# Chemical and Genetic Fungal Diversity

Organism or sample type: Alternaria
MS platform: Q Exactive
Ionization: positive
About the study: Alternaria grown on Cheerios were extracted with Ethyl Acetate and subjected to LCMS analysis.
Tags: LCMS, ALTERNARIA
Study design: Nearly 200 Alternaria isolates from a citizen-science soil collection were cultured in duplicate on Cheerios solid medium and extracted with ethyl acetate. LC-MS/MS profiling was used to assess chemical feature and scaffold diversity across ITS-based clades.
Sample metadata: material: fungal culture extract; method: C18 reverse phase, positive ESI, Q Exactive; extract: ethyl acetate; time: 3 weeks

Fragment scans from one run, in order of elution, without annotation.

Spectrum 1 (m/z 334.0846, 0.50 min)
86.097 <3> 158.974 <11>
173.129 <2> 176.984 <7>
224.036 <2> 252.031 <8>
257.081 <5> 270.042 <85>
271.044 <6> 288.053 <97>
289.055 <7> 293.058 <100>
294.062 <10> 311.069 <23>
312.071 <3> 334.084 <5>

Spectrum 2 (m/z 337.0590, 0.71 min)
158.985 <8> 168.969 <8>
184.170 <4> 186.980 <13>
200.996 <3> 204.991 <66>
212.972 <5> 223.001 <43>
226.952 <8> 229.959 <9>
240.967 <16> 243.007 <11>
255.005 <4> 258.978 <4>
261.016 <4> 269.058 <3>
272.081 <5> 273.017 <100>
274.020 <7> 291.027 <17>
295.065 <3> 296.033 <34>

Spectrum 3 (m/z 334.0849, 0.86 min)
158.974 <13> 159.092 <2>
176.985 <7> 224.037 <2>
252.031 <9> 270.042 <90>
271.045 <6> 288.053 <98>
289.056 <7> 293.058 <100>
294.062 <8> 311.069 <23>
312.072 <2> 334.085 <6>

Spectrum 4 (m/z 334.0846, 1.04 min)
158.974 <11> 176.984 <6>
224.036 <2> 252.031 <8>
270.042 <79> 271.045 <6>
288.053 <88> 289.056 <7>
293.058 <100> 294.062 <9>
311.069 <24> 334.085 <6>

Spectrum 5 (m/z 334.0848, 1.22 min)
158.974 <10> 176.984 <5>
252.031 <7> 268.992 <2>
270.042 <76> 271.045 <5>
288.053 <83> 289.056 <6>
293.058 <100> 294.062 <9>
311.069 <24> 312.072 <2>
334.085 <6>

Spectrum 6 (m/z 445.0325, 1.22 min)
110.060 <15> 134.060 <43>
151.980 <14> 177.995 <7>
181.990 <16> 194.961 <7>
195.970 <7> 205.990 <16>
213.980 <9> 222.993 <7>
224.001 <100> 225.003 <7>
242.011 <16> 255.021 <8>
267.990 <10> 272.024 <9>
273.032 <31> 296.024 <14>
297.032 <51> 315.042 <21>
339.042 <12> 341.021 <7>

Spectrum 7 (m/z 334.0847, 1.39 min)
158.974 <11> 176.984 <6>
224.036 <2> 252.031 <9>
270.042 <83> 271.045 <6>
288.053 <91> 289.056 <7>
293.058 <100> 294.062 <9>
311.069 <25> 312.072 <2>
334.085 <6>

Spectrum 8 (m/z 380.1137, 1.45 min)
95.086 <3> 118.065 <4>
130.065 <4> 148.075 <4>
178.042 <3> 190.086 <13>
257.026 <15> 258.007 <4>
271.074 <4> 272.078 <3>
285.027 <3> 287.035 <75>
288.037 <4> 297.053 <13>
299.035 <100> 300.038 <9>
315.064 <13> 317.045 <16>
334.155 <3> 335.056 <4>
335.165 <3> 356.201 <3>

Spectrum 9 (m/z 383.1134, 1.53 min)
57.070 <3> 95.085 <5>
130.065 <3> 139.073 <4>
148.075 <5> 151.073 <9>
177.103 <4> 180.038 <4>
190.086 <10> 247.022 <11>
259.020 <22> 272.081 <3>
277.047 <4> 289.032 <84>
290.034 <26> 291.029 <16>
301.031 <100> 302.035 <26>
303.029 <16> 319.058 <17>
337.072 <39> 349.057 <4>

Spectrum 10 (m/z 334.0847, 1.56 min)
158.974 <10> 176.984 <5>
224.037 <2> 252.031 <8>
270.042 <75> 271.045 <5>
287.035 <6> 288.053 <79>
289.056 <6> 293.058 <100>
294.062 <9> 299.035 <6>
311.069 <24> 312.071 <2>
334.085 <7>

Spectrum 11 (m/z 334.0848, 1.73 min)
130.065 <2> 158.974 <12>
176.984 <6> 224.037 <3>
245.024 <2> 252.031 <8>
257.024 <4> 270.042 <81>
271.045 <6> 287.035 <10>
288.053 <83> 289.056 <6>
293.058 <100> 294.062 <9>
299.035 <10> 311.069 <23>
334.085 <6>

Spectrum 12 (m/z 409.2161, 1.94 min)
151.073 <100> 152.077 <2>
153.089 <3> 165.089 <30>
183.099 <4> 195.099 <41>
197.115 <8> 227.125 <26>
273.005 <3> 345.005 <11>
363.015 <13> 368.021 <3>

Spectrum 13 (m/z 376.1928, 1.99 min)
95.086 <2> 119.049 <2>
177.089 <4> 233.133 <2>
255.067 <5> 283.115 <2>
331.135 <10> 333.150 <29>
334.156 <2> 335.167 <100>
336.170 <15> 351.162 <5>

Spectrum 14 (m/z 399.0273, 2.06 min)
244.989 <4> 248.985 <5>
260.985 <4> 263.000 <17>
272.983 <7> 278.995 <12>
281.011 <6> 288.979 <4>
290.995 <100> 291.998 <9>
309.006 <35> 310.010 <3>
314.011 <17> 316.974 <54>
317.977 <5> 334.985 <49>
335.987 <4> 352.995 <16>
358.001 <45> 359.001 <7>
376.011 <13> 399.031 <3>

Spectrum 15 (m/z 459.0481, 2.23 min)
84.938 <2> 120.081 <2>
144.905 <3> 198.111 <3>
241.235 <2> 248.901 <5>
259.976 <3> 287.000 <10>
289.014 <10> 293.007 <3>
305.010 <5> 314.995 <14>
332.971 <4> 333.005 <100>
334.009 <10> 351.016 <15>
356.019 <3> 358.986 <13>
374.034 <12> 376.994 <20>
418.023 <4>

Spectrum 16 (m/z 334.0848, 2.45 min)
158.974 <9> 176.984 <5>
252.031 <7> 270.042 <69>
271.047 <4> 288.053 <72>
289.057 <5> 293.058 <100>
294.063 <8> 311.069 <23>
312.073 <2> 334.085 <9>

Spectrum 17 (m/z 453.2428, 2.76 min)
151.073 <80> 152.076 <2>
163.073 <15> 165.088 <53>
195.099 <100> 196.102 <4>
197.115 <7> 227.125 <23>
239.125 <3> 241.141 <2>
271.151 <6> 289.162 <2>
413.268 <4> 453.246 <5>

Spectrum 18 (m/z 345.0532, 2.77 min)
101.035 <2> 102.055 <2>
169.097 <3> 195.099 <2>
196.990 <3> 220.990 <6>
222.969 <11> 239.000 <3>
240.980 <5> 244.989 <5>
258.990 <2> 263.001 <47>
264.002 <4> 281.011 <100>
282.013 <8> 286.016 <3>
299.021 <7> 304.027 <19>
322.037 <8> 345.054 <2>

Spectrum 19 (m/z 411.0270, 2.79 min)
122.055 <33> 123.117 <4>
151.073 <12> 163.073 <4>
183.099 <4> 184.073 <7>
195.099 <9> 196.061 <5>
196.102 <5> 290.995 <6>
300.977 <7> 306.991 <5>
318.990 <72> 319.993 <8>
322.986 <4> 332.969 <24>
337.000 <55> 338.004 <6>
342.006 <100> 343.009 <12>
360.016 <8> 383.034 <9>

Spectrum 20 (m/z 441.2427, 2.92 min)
139.073 <3> 151.073 <33>
153.088 <38> 163.073 <3>
165.088 <63> 177.088 <3>
181.083 <9> 183.099 <37>
195.099 <100> 196.102 <5>
197.114 <3> 213.109 <2>
215.125 <3> 225.109 <2>
227.125 <27> 239.125 <3>
345.164 <16> 377.190 <3>
409.217 <4>

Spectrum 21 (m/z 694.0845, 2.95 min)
277.016 <13> 289.016 <37>
302.994 <13> 305.010 <49>
307.026 <13> 323.021 <19>
330.990 <43> 349.000 <18>
367.010 <13> 475.083 <11>
488.055 <20> 503.079 <44>
514.035 <21> 521.089 <15>
529.058 <20> 547.069 <38>
573.047 <12> 591.058 <11>
609.068 <16> 635.047 <11>
653.058 <100> 654.061 <20>

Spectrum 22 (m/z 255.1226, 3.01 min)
95.049 <10> 97.065 <30>
123.044 <100> 127.075 <9>
141.055 <14> 153.018 <22>
155.036 <11> 159.080 <9>
173.096 <23> 177.091 <9>
191.107 <82> 198.113 <7>
201.091 <17> 209.116 <27>
210.112 <18> 219.068 <13>
219.101 <77> 236.064 <15>
237.073 <7> 237.112 <53>
238.109 <7> 255.121 <93>

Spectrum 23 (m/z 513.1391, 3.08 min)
191.070 <13> 219.065 <6>
235.034 <4> 235.060 <10>
243.065 <4> 261.076 <14>
279.086 <100> 280.090 <8>

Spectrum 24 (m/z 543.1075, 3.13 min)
191.070 <3> 211.964 <4>
235.060 <9> 248.984 <3>
250.016 <4> 263.000 <4>
268.027 <26> 286.037 <23>
304.048 <6> 347.021 <13>
425.055 <4> 440.079 <100>
441.082 <13> 458.090 <5>
481.106 <6> 484.066 <32>
485.071 <4> 502.078 <29>
503.083 <5> 520.090 <3>
525.091 <4> 543.102 <4>

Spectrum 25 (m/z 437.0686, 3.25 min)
59.061 <4> 136.062 <5>
271.075 <15> 299.070 <100>
300.074 <15> 310.062 <33>
311.068 <14> 314.048 <4>
315.066 <4> 317.081 <23>
323.071 <4> 326.040 <10>
327.045 <4> 339.067 <3>
355.042 <5> 367.060 <9>
373.052 <6> 385.070 <12>
401.048 <9> 418.094 <3>
419.206 <9> 437.069 <27>

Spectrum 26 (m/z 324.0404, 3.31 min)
62.060 <8> 86.096 <4>
120.057 <5> 196.977 <6>
212.972 <19> 214.988 <5>
219.065 <4> 226.951 <32>
230.982 <10> 235.094 <8>
239.959 <7> 240.967 <100>
241.969 <5> 258.977 <17>
260.099 <3> 261.076 <3>
281.993 <8> 283.014 <3>
283.061 <5> 288.094 <4>
301.023 <20> 306.103 <4>

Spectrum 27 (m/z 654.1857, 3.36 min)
336.041 <2> 345.017 <3>
360.040 <3> 377.042 <6>
378.050 <62> 379.053 <6>
420.098 <100> 421.100 <12>

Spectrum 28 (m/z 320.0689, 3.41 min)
120.058 <4> 158.974 <7>
176.984 <3> 217.085 <2>
231.065 <6> 238.015 <7>
243.065 <5> 256.027 <66>
257.026 <4> 259.060 <4>
261.076 <4> 274.037 <64>
275.039 <4> 279.043 <100>
280.045 <9> 297.053 <22>
301.034 <36> 301.115 <3>
302.038 <11> 303.049 <6>
320.069 <15>

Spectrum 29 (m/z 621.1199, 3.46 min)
257.078 <50> 258.082 <4>
283.058 <20> 299.052 <9>
301.068 <100> 302.071 <8>
325.032 <4> 343.042 <12>

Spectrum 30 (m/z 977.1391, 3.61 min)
217.086 <38> 243.065 <26>
289.016 <47> 307.026 <30>
314.995 <19> 333.006 <39>
351.016 <36> 487.088 <26>
505.103 <16> 513.063 <34>
531.074 <100> 532.077 <20>
549.084 <99> 550.087 <19>
557.052 <33> 574.055 <34>
575.061 <52> 593.073 <48>
611.083 <32> 619.050 <17>
637.062 <24> 655.073 <22>

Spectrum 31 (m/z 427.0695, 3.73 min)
72.081 <5> 86.060 <4>
136.076 <2> 139.073 <4>
151.073 <2> 206.154 <4>
243.065 <4> 244.073 <2>
251.176 <14> 252.179 <3>
268.166 <3> 271.060 <3>
272.068 <100> 273.073 <16>
279.170 <3> 303.065 <3>
398.066 <2>

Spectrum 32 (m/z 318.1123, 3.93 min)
95.049 <3> 99.044 <3>
119.086 <4> 123.044 <3>
133.101 <3> 148.076 <3>
161.096 <9> 179.107 <20>
211.064 <2> 229.075 <3>
236.058 <4> 254.070 <15>
255.138 <4> 259.131 <3>
272.081 <100> 273.083 <7>
277.086 <3> 283.133 <5>
290.091 <24> 295.096 <11>
301.070 <4> 301.143 <4>

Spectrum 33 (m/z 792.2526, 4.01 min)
198.113 <100> 199.116 <15>
219.065 <16> 321.076 <35>
427.117 <13> 456.121 <29>
459.145 <12> 469.128 <17>
471.102 <24> 472.113 <25>
473.119 <11> 479.112 <57>
480.116 <12> 482.099 <44>
487.139 <23> 489.118 <43>
497.123 <28> 515.134 <49>
531.129 <26> 559.123 <93>
560.126 <21> 577.133 <13>

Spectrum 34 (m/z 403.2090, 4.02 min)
86.096 <7> 149.060 <1>
151.039 <3> 191.070 <2>
200.092 <3> 263.162 <64>
264.165 <6> 301.034 <4>
319.045 <2> 358.128 <16>
386.123 <5> 403.209 <100>

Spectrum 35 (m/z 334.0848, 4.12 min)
158.974 <9> 176.984 <4>
194.045 <2> 227.071 <3>
252.031 <6> 255.065 <2>
257.081 <4> 270.042 <65>
271.044 <4> 272.092 <35>
273.075 <5> 274.079 <4>
288.053 <65> 289.053 <6>
293.058 <100> 294.061 <8>
300.087 <3> 311.069 <24>
312.073 <2> 316.062 <3>
334.084 <13>

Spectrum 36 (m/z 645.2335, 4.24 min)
334.996 <2> 336.004 <15>
345.016 <6> 350.055 <2>
374.056 <4> 392.066 <89>
393.069 <9> 419.090 <2>
448.129 <100> 449.132 <13>

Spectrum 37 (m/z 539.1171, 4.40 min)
136.062 <22> 177.055 <18>
199.133 <21> 205.050 <25>
207.065 <76> 219.032 <29>
219.065 <24> 233.045 <52>
243.065 <50> 255.065 <23>
271.060 <18> 272.068 <34>
273.076 <63> 287.055 <30>
397.091 <27> 459.102 <51>
473.067 <53> 477.118 <27>
485.066 <100> 503.079 <26>
521.093 <33> 522.118 <19>

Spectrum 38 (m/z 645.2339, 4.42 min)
278.982 <2> 334.995 <2>
336.004 <17> 345.016 <7>
350.055 <3> 374.056 <5>
392.066 <100> 393.069 <10>
447.145 <4> 448.129 <98>
449.132 <11>

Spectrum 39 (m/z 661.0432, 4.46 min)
213.123 <3> 297.019 <2>
299.035 <4> 309.037 <4>
310.045 <100> 311.049 <12>
313.014 <29> 314.017 <3>
325.014 <4> 328.991 <3>
341.009 <15> 342.014 <2>
343.024 <28> 344.027 <3>
351.071 <3> 354.040 <3>
384.051 <2> 661.042 <3>

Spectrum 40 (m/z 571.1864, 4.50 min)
267.031 <4> 307.014 <52>
308.017 <4> 310.065 <10>
335.008 <32> 338.060 <4>
356.070 <32> 357.074 <5>
362.074 <4> 363.076 <13>
374.081 <39> 375.085 <8>
387.148 <5> 391.071 <100>
392.077 <20> 409.082 <7>
413.129 <5> 431.139 <49>
432.096 <7> 432.144 <8>
535.166 <4> 571.186 <70>

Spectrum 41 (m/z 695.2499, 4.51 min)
235.041 <15> 253.052 <7>
267.031 <86> 268.034 <7>
276.068 <4> 311.072 <3>
329.083 <18> 330.087 <3>
339.067 <3> 343.062 <4>
356.070 <3> 357.078 <18>
374.081 <3> 375.089 <90>
376.092 <11> 393.099 <100>
394.102 <13> 416.115 <12>
514.127 <2> 515.135 <5>
555.204 <7> 695.250 <76>

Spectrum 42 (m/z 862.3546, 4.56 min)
336.004 <11> 345.016 <4>
374.056 <4> 392.066 <86>
393.069 <10> 448.129 <100>
449.132 <15> 622.195 <2>
665.249 <3>

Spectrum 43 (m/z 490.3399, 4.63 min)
74.096 <100> 75.100 <3>
336.003 <2> 337.007 <3>
392.066 <6> 393.069 <17>
449.132 <15>

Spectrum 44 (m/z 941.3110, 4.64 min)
363.987 <3> 412.993 <2>
439.231 <3> 468.001 <3>
469.009 <34> 470.011 <6>
525.072 <100> 526.075 <20>
527.078 <2>

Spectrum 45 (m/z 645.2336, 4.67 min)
278.982 <2> 334.995 <2>
336.004 <16> 345.017 <6>
350.055 <3> 374.056 <5>
392.066 <98> 393.069 <9>
436.222 <3> 448.129 <100>
449.132 <11>

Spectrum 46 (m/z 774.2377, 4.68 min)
142.050 <2> 153.091 <6>
181.086 <4> 198.112 <100>
199.116 <7> 221.045 <3>
243.065 <9> 271.060 <4>
272.068 <9> 281.081 <4>
309.076 <10> 439.231 <13>
440.234 <3> 469.128 <3>
471.147 <2> 485.123 <2>
497.123 <7> 515.133 <7>
541.113 <2> 559.123 <39>
560.126 <9>

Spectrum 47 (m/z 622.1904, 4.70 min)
204.150 <11> 221.044 <8>
243.065 <25> 257.080 <7>
259.061 <7> 271.060 <15>
272.067 <25> 273.075 <16>
275.035 <6> 281.081 <9>
287.072 <6> 294.049 <7>
302.024 <43> 303.031 <23>
309.075 <21> 335.003 <9>
497.124 <14> 515.133 <18>
559.123 <100> 560.129 <20>
581.105 <17> 622.192 <10>

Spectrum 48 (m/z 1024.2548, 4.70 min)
392.066 <12> 437.018 <3>
448.129 <11> 493.082 <8>
494.090 <4> 521.077 <2>
523.093 <3> 613.040 <4>
631.052 <7> 808.143 <2>
809.139 <100> 810.141 <24>
827.149 <8> 828.152 <2>

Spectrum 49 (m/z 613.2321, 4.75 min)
228.059 <13> 272.049 <13>
274.065 <41> 276.080 <43>
290.060 <12> 294.091 <30>
307.014 <50> 308.070 <10>
335.008 <28> 336.005 <13>
352.113 <12> 363.076 <11>
370.122 <12> 391.071 <66>
392.068 <84> 398.117 <36>
416.128 <100> 417.132 <18>
448.129 <59> 473.186 <78>
474.189 <14> 613.232 <52>

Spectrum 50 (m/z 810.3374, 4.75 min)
274.065 <20> 276.081 <24>
290.060 <7> 294.091 <19>
307.014 <23> 308.070 <8>
335.008 <14> 352.112 <9>
363.076 <7> 370.123 <8>
391.071 <42> 392.071 <22>
398.117 <24> 416.128 <69>
417.131 <8> 432.097 <6>
448.129 <9> 455.175 <7>
473.186 <54> 474.189 <8>
613.232 <100> 614.235 <23>

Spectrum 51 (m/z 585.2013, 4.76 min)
288.052 <9> 310.065 <20>
314.059 <9> 328.075 <11>
338.060 <9> 356.070 <58>
357.074 <9> 372.125 <10>
376.093 <18> 387.149 <10>
388.097 <79> 389.102 <16>
390.063 <10> 406.094 <51>
413.128 <15> 419.175 <11>
431.139 <71> 432.143 <12>
448.083 <12> 463.107 <10>
525.107 <9> 585.202 <100>

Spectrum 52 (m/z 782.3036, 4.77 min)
310.065 <9> 328.075 <6>
356.070 <35> 376.095 <9>
388.097 <43> 389.101 <6>
390.063 <6> 392.066 <24>
401.230 <6> 402.233 <9>
403.236 <7> 406.095 <22>
413.128 <6> 419.176 <5>
431.139 <42> 432.142 <7>
448.130 <13> 463.106 <7>
525.108 <6> 585.128 <5>
585.203 <100> 586.205 <19>

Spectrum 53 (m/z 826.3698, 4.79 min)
147.117 <3> 336.004 <8>
342.090 <3> 345.017 <3>
374.061 <3> 376.085 <6>
378.099 <5> 392.066 <64>
393.069 <8> 406.094 <79>
407.098 <10> 416.151 <3>
447.122 <3> 448.129 <54>
449.132 <8> 483.171 <3>
539.197 <11> 570.214 <100>
571.218 <21> 629.264 <21>
630.268 <4> 809.137 <3>

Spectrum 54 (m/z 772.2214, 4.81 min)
153.091 <2> 177.052 <3>
198.112 <38> 199.116 <2>
203.104 <3> 246.052 <2>
307.060 <100> 308.063 <12>
357.167 <14> 358.170 <3>
437.215 <10> 438.221 <5>
439.231 <17> 485.101 <3>
557.107 <24> 558.111 <5>

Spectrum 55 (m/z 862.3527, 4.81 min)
336.004 <12> 345.017 <4>
374.056 <3> 390.071 <7>
391.064 <2> 392.066 <92>
393.069 <9> 446.133 <8>
448.129 <100> 449.132 <14>
489.157 <2> 622.193 <3>
665.253 <3>

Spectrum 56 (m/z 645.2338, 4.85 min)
207.065 <2> 278.982 <2>
334.996 <2> 336.004 <17>
345.017 <6> 350.055 <3>
374.056 <5> 392.066 <100>
393.069 <11> 448.129 <97>
449.132 <12>

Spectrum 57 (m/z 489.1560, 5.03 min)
180.102 <2> 206.080 <4>
278.982 <4> 334.996 <3>
336.004 <20> 345.016 <10>
350.055 <4> 374.056 <6>
391.058 <3> 392.066 <100>
393.069 <12> 448.129 <71>
449.132 <11>

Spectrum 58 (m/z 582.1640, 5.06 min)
191.070 <4> 194.118 <5>
211.144 <4> 217.049 <4>
219.065 <7> 243.065 <68>
244.069 <16> 271.060 <29>
272.066 <13> 273.076 <8>
275.056 <4> 440.294 <6>
455.112 <6> 470.100 <5>
483.108 <6> 485.123 <100>
486.128 <16> 501.118 <6>
529.113 <62> 530.116 <10>
547.124 <4> 553.379 <6>

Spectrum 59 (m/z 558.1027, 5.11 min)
181.079 <18> 243.065 <20>
272.068 <12> 273.076 <14>
307.060 <100> 308.063 <28>
311.055 <9> 351.013 <16>
413.101 <13> 437.061 <11>
441.096 <67> 442.100 <12>
451.080 <31> 452.085 <10>
454.065 <10> 469.090 <51>
497.086 <97> 498.090 <18>
539.114 <42> 540.115 <19>
541.073 <56> 542.080 <10>

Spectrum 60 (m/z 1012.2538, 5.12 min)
336.003 <7> 392.066 <45>
440.079 <10> 448.129 <39>
449.132 <5> 493.087 <6>
494.091 <8> 522.084 <10>
523.092 <9> 563.086 <14>
681.164 <12> 723.057 <12>
725.154 <5> 735.139 <10>
753.148 <60> 754.151 <13>
771.159 <19> 779.128 <100>
780.130 <25> 797.139 <56>
798.141 <14> 815.149 <14>
